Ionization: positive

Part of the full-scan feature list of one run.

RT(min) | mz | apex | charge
6.19 | 439.756 | 8.1e0 | -
6.21 | 186.984 | 3.7e1 | -
6.21 | 665.271 | 1.6e1 | -
6.21 | 257.855 | 1.4e1 | -
6.21 | 291.879 | 1.4e1 | -
6.22 | 178.993 | 3.1e1 | -
6.22 | 142.988 | 2.3e1 | -
6.22 | 297.081 | 1.8e1 | -
6.22 | 126.963 | 1.7e1 | -
6.24 | 156.993 | 1.5e1 | -
6.24 | 898.025 | 1.3e1 | -
6.24 | 155.970 | 1.3e1 | -
6.24 | 118.959 | 9.1e0 | -
6.24 | 199.180 | 5.1e0 | -
6.26 | 296.867 | 8.1e0 | -
6.27 | 100.419 | 7.5e0 | -
6.29 | 403.613 | 2.3e1 | -
6.29 | 545.263 | 1.7e1 | -
6.29 | 157.998 | 1.2e1 | -
6.29 | 732.271 | 7.1e0 | -
6.31 | 114.965 | 3.3e1 | -
6.31 | 207.064 | 2.3e1 | -
6.31 | 102.009 | 1.4e1 | -
6.31 | 252.856 | 7.8e0 | -
6.33 | 182.966 | 2.9e1 | -
6.33 | 831.435 | 2.1e1 | -
6.33 | 298.859 | 1.4e1 | -
6.33 | 153.126 | 1.0e1 | -
6.33 | 768.305 | 9.1e0 | -
6.33 | 100.224 | 8.8e0 | -
6.33 | 100.093 | 8.1e0 | -
6.34 | 100.957 | 2.9e1 | -
6.34 | 735.265 | 1.0e1 | -
6.34 | 161.970 | 9.6e0 | -
6.36 | 223.987 | 9.1e0 | -
6.38 | 128.952 | 2.6e1 | -
6.38 | 184.922 | 1.7e1 | -
6.39 | 599.126 | 1.5e1 | -
6.39 | 144.963 | 1.1e1 | -
6.39 | 179.071 | 9.2e0 | -
